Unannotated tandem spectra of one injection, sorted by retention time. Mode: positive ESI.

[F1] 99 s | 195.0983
peakList = {89.0561: 61, 95.0818: 60, 98.0613: 54, 108.9633: 75, 116.0002: 58, 117.9462: 72, 120.0892: 49, 133.0843: 61, 134.0303: 53, 135.0404: 57, 135.0959: 51, 137.0603: 51, 146.0287: 49, 150.0613: 65, 153.0719: 89, 159.1026: 63, 165.0506: 66, 167.9770: 100, 170.9740: 60, 171.0426: 52, 171.0634: 60, 171.9565: 62, 172.9565: 73, 177.0331: 48, 181.0527: 52, 187.0268: 51, 190.9901: 76, 195.0969: 78}

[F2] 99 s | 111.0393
peakList = {83.0481: 46, 88.0230: 100, 88.0943: 10, 94.0224: 54, 97.0304: 63, 99.0146: 32, 100.0360: 51, 108.9646: 8, 111.0394: 44}

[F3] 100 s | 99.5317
peakList = {81.0671: 44, 82.0150: 28, 82.0780: 81, 88.0216: 100, 90.0043: 23, 97.0271: 60}

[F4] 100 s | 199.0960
peakList = {91.0557: 34, 96.9952: 35, 105.0305: 39, 106.0395: 38, 109.0622: 38, 119.0219: 50, 120.0326: 35, 123.0508: 60, 137.0114: 35, 137.0277: 37, 140.0462: 100, 155.0142: 49, 155.0412: 45, 155.0766: 35, 158.0036: 34, 164.0585: 37, 165.0915: 35, 166.0545: 36, 167.0335: 34, 167.0644: 34, 171.0853: 43, 174.0775: 37, 178.0520: 51, 181.0528: 38, 181.0836: 89, 183.1071: 61, 188.0534: 38, 199.0969: 55}

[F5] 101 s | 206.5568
peakList = {105.0347: 100, 111.0897: 42, 132.0308: 33, 143.0838: 36, 143.1028: 20, 144.0009: 29, 147.1143: 24, 149.0936: 23, 155.0412: 32, 160.9866: 23, 163.1278: 25, 167.0233: 19, 169.0464: 24, 170.0068: 31, 173.0246: 34, 173.0938: 29, 174.0696: 31, 178.0079: 22, 179.0014: 21, 187.0813: 43, 188.0670: 22, 191.0809: 24, 195.0461: 33, 197.0159: 20, 197.0801: 30, 198.0862: 23, 204.0571: 48}

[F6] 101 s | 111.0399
peakList = {87.0023: 50, 88.0253: 100, 91.0181: 42, 97.0246: 38, 99.0119: 79, 111.0431: 45}

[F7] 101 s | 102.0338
peakList = {79.0191: 63, 84.9579: 25, 88.0241: 100, 89.9967: 26, 90.9157: 21, 91.0845: 24, 97.0305: 69, 100.0341: 25}

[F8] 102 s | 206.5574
peakList = {100.0381: 70, 106.0395: 41, 113.0661: 53, 124.0187: 47, 135.1121: 48, 141.9730: 61, 146.0240: 52, 147.0517: 43, 158.1036: 66, 159.9691: 41, 160.9919: 51, 161.0658: 53, 167.0669: 62, 178.0451: 49, 179.0021: 100, 187.0323: 73, 187.0949: 44, 187.9334: 52, 189.1428: 49, 193.0648: 50, 195.0506: 42, 195.1006: 63, 195.9736: 44, 196.0738: 70, 197.0103: 62, 200.9224: 53, 203.0955: 73, 204.0515: 64}

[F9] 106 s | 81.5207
peakList = {79.0180: 100}

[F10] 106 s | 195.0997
peakList = {98.0594: 33, 115.0046: 29, 125.0393: 36, 126.0440: 44, 128.0452: 26, 131.0890: 49, 136.0729: 36, 138.0958: 28, 140.0559: 30, 141.9730: 28, 143.9723: 31, 149.0960: 36, 150.0906: 34, 152.0676: 22, 158.9323: 36, 159.1103: 48, 167.9780: 51, 170.9685: 31, 171.0323: 28, 176.0083: 30, 177.1125: 20, 179.1052: 87, 182.0521: 28, 183.0272: 33, 186.0847: 36, 187.0161: 32, 191.0562: 40, 195.0962: 100}

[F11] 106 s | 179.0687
peakList = {83.0881: 72, 91.0295: 62, 103.0735: 40, 105.0335: 89, 107.0492: 51, 108.0319: 78, 113.9622: 64, 118.0457: 35, 119.0262: 65, 126.0976: 48, 134.0212: 64, 134.0627: 59, 136.0381: 57, 139.0530: 62, 139.9618: 59, 139.9830: 42, 143.0006: 47, 143.9962: 67, 147.0445: 65, 148.0128: 60, 155.9884: 54, 157.9912: 52, 159.0476: 60, 167.1312: 63, 171.0844: 55, 173.0455: 37, 175.0100: 28, 175.8580: 100}

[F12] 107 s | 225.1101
peakList = {83.0844: 11, 99.0838: 11, 101.0608: 12, 109.1004: 16, 115.0770: 11, 127.0751: 10, 127.1647: 12, 149.0935: 12, 156.0504: 12, 163.0439: 10, 165.0915: 13, 165.9970: 10, 182.0467: 11, 183.0648: 11, 183.1105: 10, 184.0776: 12, 195.0423: 10, 197.0159: 11, 202.0965: 14, 203.0615: 12, 204.0060: 11, 204.0685: 10, 206.0643: 11, 207.0272: 10, 209.0719: 10, 212.0868: 15, 217.1109: 14, 225.1102: 100}

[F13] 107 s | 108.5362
peakList = {88.5128: 25, 89.5070: 10, 97.0295: 28, 97.5148: 7, 97.9944: 17, 98.5120: 100, 98.5325: 6, 98.9038: 8, 108.5396: 29}

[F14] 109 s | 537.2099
peakList = {165.0456: 10, 191.0673: 9, 192.9848: 7, 204.9842: 9, 207.1075: 7, 209.0347: 8, 223.0986: 12, 225.1073: 11, 227.0328: 7, 233.0790: 8, 242.9955: 7, 261.1010: 8, 273.0475: 7, 289.0310: 7, 290.0866: 8, 295.1079: 8, 296.0872: 8, 300.1696: 7, 337.1060: 100, 338.1068: 23, 365.1036: 11, 365.1372: 8, 416.1194: 7, 443.3006: 8, 454.1451: 8, 460.1261: 9, 496.1467: 8, 510.1362: 7}

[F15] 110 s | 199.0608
peakList = {107.0875: 32, 113.0578: 30, 119.0611: 31, 123.0455: 80, 123.0973: 37, 135.0786: 34, 135.1446: 45, 136.0267: 31, 137.0954: 29, 140.0449: 29, 141.0544: 35, 153.0869: 39, 154.8088: 34, 155.0189: 59, 155.0699: 69, 156.0730: 32, 156.1127: 38, 157.0905: 32, 164.0714: 54, 165.0930: 30, 177.0122: 30, 180.0406: 29, 181.0867: 100, 181.1306: 37, 182.0201: 31, 182.0990: 35, 183.1044: 54, 199.0630: 56}

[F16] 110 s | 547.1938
peakList = {87.0433: 11, 145.0504: 13, 149.0682: 12, 205.0526: 13, 213.0408: 13, 223.0275: 11, 233.0791: 11, 247.0476: 11, 251.2528: 11, 259.0428: 14, 265.0288: 11, 272.7093: 15, 278.0077: 12, 337.1035: 100, 337.1602: 15, 338.1042: 25, 352.1113: 12, 358.0794: 11, 360.0724: 12, 365.1361: 18, 366.0389: 12, 387.0319: 17, 415.1386: 12, 436.1258: 12, 437.0896: 11, 467.1256: 13, 499.1673: 16, 525.9881: 13}

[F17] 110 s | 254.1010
peakList = {82.0259: 44, 86.0611: 60, 95.0859: 41, 105.0351: 62, 107.0247: 56, 133.0851: 72, 163.0780: 100, 172.0957: 58, 173.1008: 52, 179.0937: 42, 194.0608: 46, 195.0720: 49, 195.0925: 43, 199.0671: 44, 203.0107: 52, 207.0046: 43, 207.0704: 55, 211.0372: 59, 214.0053: 55, 220.0269: 58, 224.0560: 54, 234.1609: 54, 235.0715: 53, 235.1690: 43, 239.1205: 66, 239.1515: 83, 244.1219: 42, 254.0974: 50}

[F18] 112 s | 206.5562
peakList = {105.0370: 100, 109.1017: 55, 113.9856: 68, 117.0004: 52, 119.0523: 65, 123.0774: 50, 129.0890: 54, 131.0026: 45, 137.0604: 60, 145.0479: 50, 148.0564: 47, 159.0326: 63, 171.1234: 61, 174.0776: 55, 175.0548: 61, 176.0374: 50, 178.0532: 59, 178.9974: 61, 185.0528: 63, 189.0226: 50, 189.1099: 48, 189.1511: 50, 191.0178: 45, 195.0508: 58, 195.0785: 50, 196.0906: 47, 199.1651: 59, 204.0488: 56}

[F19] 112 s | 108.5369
peakList = {77.9980: 100, 87.0006: 52, 88.0235: 68}

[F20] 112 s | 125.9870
peakList = {80.9419: 36, 81.0725: 43, 83.0500: 34, 84.9610: 100, 85.9652: 21, 88.0235: 41, 97.0638: 36, 98.1008: 21, 98.9593: 19, 99.0839: 34, 106.9979: 36, 107.0884: 34, 109.0124: 56, 120.0218: 35}

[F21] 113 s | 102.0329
peakList = {79.0182: 100, 84.9620: 21, 88.0226: 86, 88.9530: 14, 97.0278: 50, 97.0638: 6, 98.0319: 27}

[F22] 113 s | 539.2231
peakList = {137.0604: 17, 160.9867: 12, 172.9881: 12, 199.0276: 16, 221.1075: 13, 223.0899: 13, 225.1100: 25, 242.9955: 13, 254.0969: 14, 278.0871: 12, 279.0660: 14, 281.1057: 12, 281.7828: 11, 298.0748: 13, 299.1501: 16, 337.1050: 100, 337.7992: 11, 338.1076: 47, 339.1143: 18, 365.0921: 13, 365.1296: 17, 383.0925: 15, 451.1503: 12, 493.1045: 13, 498.4780: 12, 498.9849: 16, 507.4922: 12, 510.0104: 14}

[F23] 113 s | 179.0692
peakList = {95.0839: 40, 105.0336: 41, 106.0396: 91, 109.0622: 34, 115.0088: 40, 120.0872: 40, 123.0862: 37, 124.9860: 40, 130.0463: 55, 131.0686: 49, 131.9715: 38, 137.0139: 47, 137.0395: 63, 137.0790: 45, 139.0367: 41, 144.0010: 37, 148.9772: 46, 151.0201: 50, 153.0622: 51, 155.0413: 45, 158.9799: 49, 161.1305: 34, 166.0561: 100, 167.0465: 60, 174.0199: 60, 174.0566: 39, 177.0544: 47, 179.0725: 81}

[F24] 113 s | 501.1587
peakList = {100.0521: 18, 137.0581: 15, 183.1026: 17, 185.0501: 16, 190.1450: 15, 201.0043: 19, 213.0465: 17, 261.1120: 49, 262.1107: 33, 267.0620: 15, 286.0877: 18, 299.1495: 19, 303.1128: 23, 319.0578: 16, 321.0283: 16, 324.0455: 17, 330.0824: 17, 337.1061: 18, 361.1029: 16, 366.1389: 16, 393.0589: 15, 393.1062: 17, 411.0611: 17, 413.1639: 19, 421.0779: 17, 424.1187: 20, 439.1868: 19, 501.1544: 100}

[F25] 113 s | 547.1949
peakList = {137.0558: 15, 146.0505: 14, 197.0858: 18, 213.1045: 19, 225.0152: 14, 233.0820: 15, 234.0892: 16, 243.0854: 16, 244.0162: 19, 255.0391: 14, 273.0704: 14, 291.0898: 16, 293.1013: 14, 310.0102: 20, 337.1073: 100, 338.1073: 26, 339.1112: 14, 366.1247: 17, 366.1756: 16, 407.1243: 16, 413.1033: 18, 438.0834: 15, 438.9994: 14, 468.1830: 16, 488.1118: 14, 499.1448: 14, 520.0224: 14, 544.2875: 14}

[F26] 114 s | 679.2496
peakList = {137.0604: 9, 165.0226: 9, 197.0857: 9, 225.0390: 8, 232.0328: 7, 233.0788: 7, 303.0623: 7, 317.0048: 7, 325.1271: 10, 334.0822: 8, 337.0066: 7, 337.1044: 66, 337.1570: 9, 338.1068: 17, 338.2340: 8, 341.1428: 7, 350.1476: 7, 360.0984: 9, 364.1543: 7, 365.0426: 8, 365.1356: 100, 366.0586: 7, 366.0956: 7, 366.1387: 28, 394.1079: 7, 418.1047: 7, 455.1030: 7, 458.0938: 8}

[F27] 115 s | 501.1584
peakList = {137.0650: 22, 155.0338: 18, 188.0207: 19, 225.1044: 29, 229.0984: 17, 232.9666: 17, 254.1000: 21, 260.0418: 17, 261.1104: 62, 266.0783: 20, 288.0009: 20, 301.1030: 21, 302.0421: 17, 303.0692: 17, 309.1121: 21, 320.0884: 19, 321.0994: 19, 334.1403: 19, 339.1038: 20, 365.1604: 18, 370.1467: 23, 383.1845: 18, 396.1313: 19, 431.0664: 17, 468.7164: 25, 481.0815: 19, 498.1457: 17, 501.1538: 100}

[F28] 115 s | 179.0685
peakList = {91.0599: 57, 105.0733: 48, 112.9922: 57, 115.0195: 79, 116.9767: 73, 117.0885: 49, 119.0479: 50, 122.0582: 90, 128.0114: 71, 132.0925: 54, 137.9860: 65, 139.0483: 78, 142.0583: 74, 143.0838: 79, 143.9914: 60, 149.0984: 100, 150.0140: 74, 151.0689: 51, 153.0941: 50, 156.9782: 55, 159.0451: 70, 159.9666: 48, 161.9467: 82, 162.0074: 55, 167.0464: 77, 169.0697: 89, 173.0534: 68, 179.0699: 56}

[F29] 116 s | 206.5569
peakList = {83.0989: 87, 105.0348: 100, 125.9860: 68, 126.0976: 56, 127.0460: 53, 128.9873: 53, 133.0976: 54, 141.9825: 65, 147.0493: 73, 148.0661: 62, 160.9917: 53, 161.0649: 59, 165.0660: 65, 167.0670: 64, 167.9702: 58, 168.9793: 62, 169.0852: 60, 171.0506: 68, 176.0558: 76, 178.0744: 64, 184.0750: 81, 186.0521: 54, 187.0515: 71, 187.0953: 66, 189.0472: 91, 195.0409: 79, 195.0604: 71, 204.0629: 76}

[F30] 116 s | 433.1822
peakList = {137.0581: 23, 147.0782: 25, 149.1009: 22, 194.0496: 21, 194.0856: 20, 203.1437: 33, 207.0988: 21, 225.1141: 23, 233.0773: 100, 234.0816: 28, 234.1120: 20, 235.0957: 19, 257.0624: 21, 257.1325: 19, 261.0496: 21, 261.1186: 40, 271.0470: 20, 271.1387: 21, 283.0792: 20, 292.1014: 21, 303.1222: 28, 308.1157: 20, 317.1146: 21, 349.1067: 21, 364.1847: 27, 371.1343: 20, 373.2246: 19, 396.2026: 21}

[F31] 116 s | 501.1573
peakList = {131.0890: 25, 137.0581: 40, 165.0200: 25, 167.0799: 22, 171.0662: 27, 210.1197: 22, 227.0447: 26, 228.0314: 21, 249.0482: 23, 261.1102: 83, 267.1626: 21, 270.0921: 31, 291.0692: 22, 291.1577: 21, 296.0358: 21, 299.1478: 27, 300.1137: 25, 300.9788: 33, 303.0761: 21, 303.1281: 22, 329.0140: 22, 338.1223: 25, 339.1159: 31, 345.0952: 23, 350.1104: 25, 364.2036: 22, 368.1604: 27, 501.1612: 100}

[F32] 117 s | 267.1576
peakList = {95.0858: 22, 97.0286: 20, 105.0490: 24, 111.0835: 22, 135.0984: 20, 139.0367: 25, 139.0719: 22, 139.1094: 28, 145.0168: 25, 145.1006: 22, 159.0678: 24, 159.1054: 24, 167.9961: 26, 200.0865: 20, 203.0220: 27, 208.1389: 24, 210.0824: 20, 214.0867: 22, 222.0073: 24, 227.8665: 29, 227.9895: 20, 229.0204: 22, 244.0629: 21, 250.0472: 23, 251.1172: 22, 251.1803: 20, 262.0787: 23, 267.1556: 100}

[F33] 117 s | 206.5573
peakList = {90.0063: 76, 95.0451: 47, 103.0352: 51, 105.0323: 70, 115.0580: 54, 120.0153: 54, 123.0818: 58, 128.0678: 56, 130.0418: 67, 137.0325: 65, 143.0768: 62, 147.9912: 65, 149.0910: 60, 151.0759: 55, 154.0527: 77, 156.0481: 68, 160.9691: 56, 160.9918: 63, 161.1028: 58, 162.0834: 55, 169.0854: 100, 170.0873: 55, 183.9915: 67, 187.1013: 61, 194.0608: 59, 195.0453: 58, 196.0406: 57, 197.0161: 55}

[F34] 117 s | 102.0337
peakList = {79.0177: 70, 84.9598: 14, 85.9283: 13, 88.0231: 100, 88.9962: 4, 89.0243: 11, 91.0324: 12, 97.0293: 41, 100.0322: 13}

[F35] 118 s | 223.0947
peakList = {95.9758: 8, 105.0347: 10, 109.0809: 9, 110.9754: 10, 117.0369: 8, 138.9780: 10, 143.1053: 8, 153.0524: 8, 155.9685: 8, 161.0195: 8, 163.0390: 8, 169.0853: 8, 173.0090: 9, 177.0597: 9, 177.9630: 9, 180.8924: 8, 183.0810: 8, 186.0332: 10, 196.0293: 8, 204.0601: 9, 204.1055: 10, 205.0864: 8, 207.0731: 9, 211.0343: 8, 211.0546: 9, 211.1470: 9, 213.0406: 9, 223.0945: 100}

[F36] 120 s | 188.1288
peakList = {109.0301: 41, 111.0437: 41, 113.0197: 27, 115.1095: 39, 119.9760: 34, 123.0398: 37, 130.0848: 57, 130.1188: 22, 131.9715: 29, 141.0577: 32, 141.0908: 24, 142.1275: 30, 146.0457: 27, 153.0924: 29, 155.0333: 60, 160.0546: 41, 164.1223: 25, 165.9741: 28, 166.0381: 23, 169.0825: 53, 170.0872: 40, 170.1183: 23, 174.0513: 31, 175.1153: 26, 176.0505: 37, 184.1236: 40, 185.0555: 25, 188.1261: 100}

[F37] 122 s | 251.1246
peakList = {97.0011: 20, 113.0937: 20, 114.9927: 14, 117.0907: 16, 125.0260: 23, 128.0294: 24, 143.0530: 19, 149.0257: 19, 149.1033: 14, 151.0910: 19, 163.0898: 23, 173.0979: 17, 180.8764: 14, 181.0529: 16, 184.0750: 17, 191.0206: 18, 193.0511: 16, 193.0898: 16, 197.1360: 21, 199.0472: 14, 217.0729: 13, 218.1287: 15, 219.0164: 18, 227.0987: 19, 229.1048: 19, 233.0486: 17, 241.1055: 18, 251.1260: 100}

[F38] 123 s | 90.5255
peakList = {79.1258: 32, 88.0225: 100, 88.5410: 61}

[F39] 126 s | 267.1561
peakList = {97.1049: 11, 101.0549: 15, 105.0326: 12, 111.1233: 16, 117.0606: 14, 121.0980: 10, 123.1259: 11, 145.1077: 11, 151.0347: 22, 162.1011: 11, 163.1101: 14, 179.1824: 11, 184.0346: 13, 185.0122: 10, 194.0662: 12, 195.0618: 13, 196.0878: 11, 203.0616: 15, 207.0788: 13, 209.1123: 12, 214.1448: 12, 217.8939: 10, 221.1486: 11, 226.0931: 13, 247.0474: 10, 248.0421: 11, 263.0257: 10, 267.1559: 100}

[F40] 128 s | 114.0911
peakList = {113.0979: 5, 113.9608: 15, 114.0908: 100, 114.1406: 1}

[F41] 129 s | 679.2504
peakList = {166.0612: 10, 168.0759: 13, 181.0182: 11, 186.0874: 21, 194.0524: 13, 211.9915: 11, 224.9943: 11, 238.0589: 11, 301.1169: 11, 303.0797: 11, 310.0942: 15, 317.8373: 10, 337.1046: 61, 338.1050: 22, 350.0993: 10, 356.1218: 12, 359.0618: 11, 359.1673: 10, 365.0655: 19, 365.1352: 100, 365.8007: 14, 366.1446: 33, 367.1452: 15, 399.1247: 10, 490.1069: 11, 497.2056: 10, 514.1992: 10, 521.1156: 16}

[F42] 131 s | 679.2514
peakList = {162.0655: 15, 224.0319: 13, 259.0680: 13, 261.1040: 14, 276.0516: 13, 293.0500: 13, 297.1391: 13, 328.1021: 13, 330.0785: 12, 336.1310: 14, 337.0648: 13, 337.1040: 70, 338.1059: 32, 340.2590: 16, 353.1001: 15, 365.1349: 100, 366.1382: 19, 381.0895: 17, 390.1404: 15, 397.1304: 12, 399.0966: 15, 401.1049: 19, 404.1048: 14, 415.0854: 13, 432.1732: 12, 443.1704: 12, 491.1150: 15, 509.0765: 12}

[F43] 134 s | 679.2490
peakList = {125.0949: 11, 183.0325: 11, 215.1292: 11, 227.0926: 16, 257.0751: 12, 333.0545: 11, 335.1150: 11, 337.1039: 68, 337.1622: 11, 338.1129: 22, 344.1060: 12, 345.1284: 10, 355.0793: 15, 363.2404: 11, 365.1375: 100, 366.1388: 19, 367.1667: 11, 376.1224: 11, 385.0392: 12, 412.1581: 11, 416.0988: 13, 431.1530: 12, 433.0831: 11, 464.1414: 13, 476.1881: 11, 501.1543: 14, 509.2113: 14, 677.2081: 13}

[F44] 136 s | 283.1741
peakList = {85.0660: 19, 89.0589: 52, 133.0860: 46, 134.0926: 20, 173.1475: 17, 177.1149: 36, 177.1469: 19, 178.1672: 17, 179.1025: 22, 187.0487: 18, 190.0572: 18, 207.0673: 19, 213.0798: 20, 222.1078: 26, 223.0942: 34, 224.0349: 24, 225.1046: 26, 225.1254: 18, 227.0177: 19, 239.1614: 28, 257.0240: 21, 264.1158: 18, 265.2551: 18, 267.1625: 17, 273.1130: 37, 273.1425: 24, 275.1077: 17, 283.1700: 100}

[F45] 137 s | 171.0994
peakList = {84.0805: 16, 84.9542: 14, 93.0679: 15, 95.0470: 11, 97.9944: 12, 105.0305: 11, 109.0975: 13, 114.0619: 12, 125.0949: 11, 125.9882: 14, 137.0603: 13, 139.0389: 11, 141.9801: 10, 142.0606: 11, 148.0128: 18, 148.0539: 11, 152.0578: 14, 153.0424: 11, 153.0930: 13, 155.0031: 12, 155.0734: 12, 158.0137: 10, 159.0726: 16, 160.0822: 10, 168.0695: 16, 169.0542: 11, 169.0826: 12, 171.0994: 100}

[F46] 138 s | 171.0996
peakList = {82.0727: 12, 87.0450: 12, 97.0618: 11, 97.1049: 18, 97.9925: 14, 99.0245: 16, 99.0403: 10, 109.1016: 12, 110.1216: 14, 113.0408: 16, 117.0713: 15, 118.9958: 11, 125.0968: 14, 126.0641: 23, 127.0459: 14, 130.9684: 12, 131.9737: 15, 139.0413: 16, 142.0559: 12, 148.0104: 11, 150.0175: 12, 153.0920: 11, 154.0920: 11, 155.0363: 20, 155.0737: 12, 163.0897: 18, 168.0759: 14, 171.1001: 100}

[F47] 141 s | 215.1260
peakList = {95.0508: 6, 109.0663: 9, 124.0319: 6, 127.1086: 7, 134.0303: 6, 140.0464: 7, 143.1028: 6, 155.0728: 6, 163.0787: 9, 168.0768: 6, 170.1208: 6, 176.0318: 8, 179.1024: 7, 181.0863: 30, 181.1196: 8, 184.0748: 7, 185.0769: 7, 194.0909: 6, 197.0437: 7, 197.1199: 6, 197.1561: 6, 198.0553: 7, 198.1140: 8, 199.0959: 11, 202.0653: 6, 206.0670: 8, 210.0590: 7, 215.1244: 100}

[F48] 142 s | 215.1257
peakList = {85.0348: 11, 101.9180: 9, 109.0788: 10, 119.0847: 10, 125.0999: 10, 127.1109: 9, 149.0563: 9, 151.1250: 12, 155.0709: 9, 160.0419: 11, 160.0822: 9, 163.0541: 9, 168.0712: 28, 170.9906: 11, 171.1051: 9, 172.0087: 12, 173.0585: 11, 179.0652: 9, 180.0536: 9, 181.0898: 10, 192.0688: 10, 195.0950: 11, 196.1168: 9, 198.0665: 10, 198.1533: 11, 204.0514: 11, 208.0870: 11, 215.1265: 100}

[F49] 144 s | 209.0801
peakList = {95.0488: 7, 99.0441: 7, 100.0758: 7, 105.0334: 13, 107.0502: 6, 115.0791: 7, 117.0941: 7, 123.1213: 6, 125.0992: 6, 125.9881: 6, 143.0480: 6, 145.0357: 6, 145.1004: 6, 149.0604: 41, 151.0517: 6, 162.0123: 7, 167.0437: 6, 173.1081: 6, 177.0515: 8, 178.0620: 15, 180.0695: 7, 190.1170: 9, 191.0670: 7, 191.1082: 6, 193.1235: 11, 193.1451: 6, 194.0593: 12, 209.0785: 100}

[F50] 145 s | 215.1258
peakList = {96.0576: 6, 99.0425: 6, 107.0821: 6, 108.0513: 6, 125.0437: 6, 129.0414: 6, 130.1210: 5, 139.0737: 11, 140.0464: 5, 146.8998: 6, 151.0750: 9, 155.1114: 8, 160.0596: 9, 175.0099: 7, 179.0720: 9, 179.1080: 9, 180.1390: 5, 181.0502: 5, 182.0950: 5, 184.1154: 5, 189.0471: 6, 193.0399: 7, 196.1016: 5, 198.1544: 6, 199.0499: 7, 199.0890: 9, 205.1150: 5, 215.1270: 100}

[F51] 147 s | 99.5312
peakList = {80.9938: 50, 81.0700: 100, 88.0254: 66, 91.0239: 56}

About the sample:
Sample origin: Homo sapiens
Mass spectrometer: maXis (Bruker Daltonics maXis series)
Preparation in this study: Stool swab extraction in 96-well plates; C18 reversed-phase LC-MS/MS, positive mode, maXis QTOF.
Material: human stool
Project: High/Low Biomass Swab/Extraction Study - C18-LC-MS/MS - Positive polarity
